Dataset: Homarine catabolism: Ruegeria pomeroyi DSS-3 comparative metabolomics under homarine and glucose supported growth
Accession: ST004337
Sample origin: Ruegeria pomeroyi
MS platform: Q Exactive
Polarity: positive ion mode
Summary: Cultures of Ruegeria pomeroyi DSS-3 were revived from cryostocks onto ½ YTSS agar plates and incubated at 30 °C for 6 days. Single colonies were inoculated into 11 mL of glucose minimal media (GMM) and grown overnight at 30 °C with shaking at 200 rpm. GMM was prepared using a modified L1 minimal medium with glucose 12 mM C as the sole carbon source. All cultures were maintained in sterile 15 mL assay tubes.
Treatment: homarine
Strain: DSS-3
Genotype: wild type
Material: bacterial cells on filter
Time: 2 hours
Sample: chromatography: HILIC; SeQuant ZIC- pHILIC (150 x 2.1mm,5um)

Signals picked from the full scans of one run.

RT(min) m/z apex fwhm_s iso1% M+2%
10.09 182.033 1.2e5 16 - -
10.09 200.008 5.4e4 23 - -
10.09 85.029 4.8e4 7 - -
10.09 167.154 3.2e4 29 - -
10.09 66.035 3.1e4 26 - -
10.09 212.144 3.1e4 24 - -
10.09 154.123 2.3e4 25 - -
10.09 329.280 2.1e4 5 - -
10.09 99.057 1.7e4 9 - -
10.11 72.082 1.7e5 11 - -
10.11 96.056 3.7e4 15 - -
10.11 492.324 3.6e4 23 - -
10.11 269.040 3.6e4 6 - -
10.11 156.102 3.3e4 16 - -
10.11 179.126 2.9e4 21 - -
10.11 228.232 2.7e4 22 - -
10.11 193.159 2.6e4 5 - -
10.12 70.066 1.6e5 10 - -
10.12 81.045 1.3e5 114 - -
10.12 112.062 8.4e4 16 - -
10.12 389.091 7.8e4 5 - -
10.12 367.109 6.9e4 5 - -
10.12 166.047 6.7e4 7 - -
10.12 131.034 6.5e4 7 - -
10.12 96.045 4.8e4 18 - -
10.12 244.118 4.7e4 11 - -
10.12 161.541 4.5e4 8 - -
10.12 91.055 4.2e4 20 - -
10.12 198.185 3.9e4 18 - -
10.12 95.050 3.5e4 19 - -
10.12 256.264 3.4e4 23 - -
10.12 107.071 2.7e4 23 - -
10.14 153.090 1.5e5 6 - -
10.14 117.114 1.4e5 7 - -
10.14 240.053 1.4e5 9 - -
10.14 220.129 1.3e5 6 - -
10.14 172.116 7.6e4 71 - -
10.14 263.999 7.5e4 6 - -
10.14 184.030 6.6e4 10 - -
10.14 160.133 6.2e4 9 - -
10.14 105.045 5.8e4 53 - -
10.14 183.074 5.8e4 12 - -
10.14 170.118 5.4e4 32 - -
10.14 162.614 4.7e4 10 - -
10.14 250.988 4.6e4 28 - -
10.14 96.922 4.1e4 11 - -
10.14 265.995 3.3e4 6 - -
10.14 142.123 3.1e4 14 - -
10.14 123.081 3.1e4 18 - -
10.14 139.050 3.0e4 39 - -
10.14 111.081 2.7e4 11 - -
10.15 285.981 6.7e4 5 - -
10.15 367.095 5.0e4 8 - -
10.15 228.022 4.9e4 5 - -
10.15 128.057 4.8e4 12 - -
10.15 155.087 4.4e4 6 - -
10.15 226.159 2.9e4 22 - -
10.15 349.995 2.5e4 6 - -
10.17 80.949 1.9e5 12 - -
10.17 100.113 1.0e5 219 - -
10.17 82.946 7.7e4 9 - -
10.17 222.014 5.7e4 6 - -
10.17 292.036 5.4e4 16 - -
10.17 181.012 4.1e4 10 - -
10.17 232.120 3.9e4 55 - -
10.17 138.907 3.6e4 5 - -
10.17 60.067 3.6e4 12 - -
10.17 195.122 3.4e4 25 - -
10.17 137.116 3.3e4 30 - -
10.17 121.076 3.1e4 8 - -
10.17 225.072 2.8e4 7 - -
10.17 86.097 2.5e4 5 - -
10.17 149.060 1.8e4 8 - -
10.18 191.111 3.6e4 15 - -
10.18 336.326 3.2e4 27 - -
10.18 122.547 3.0e4 26 - -
10.18 134.097 1.7e4 28 - -
10.20 140.959 4.5e4 55 - -
10.20 286.249 2.6e4 25 - -
10.20 164.136 2.0e4 54 - -
10.22 261.121 6.1e4 61 - -
10.22 122.081 4.2e4 33 - -
10.22 156.138 1.6e4 25 - -
10.23 259.148 2.1e4 6 - -
10.23 94.546 1.8e4 20 - -
10.23 237.196 1.7e4 14 - -
10.23 203.015 1.6e4 8 - -
10.25 182.048 2.4e4 5 - -
10.25 317.909 1.8e4 13 - -
10.26 187.144 3.3e4 28 - -
10.28 60.058 1.4e5 11 - -
10.28 263.124 1.8e4 10 - -
10.29 106.087 1.7e5 143 6 -
10.29 201.196 7.2e4 35 - -
10.29 238.108 5.0e4 10 - -
10.29 284.197 1.8e4 34 - -
10.29 87.064 1.6e4 51 - -
10.31 147.984 2.7e4 57 - -
10.34 134.081 6.2e4 15 - -
10.36 114.559 2.2e4 17 - -
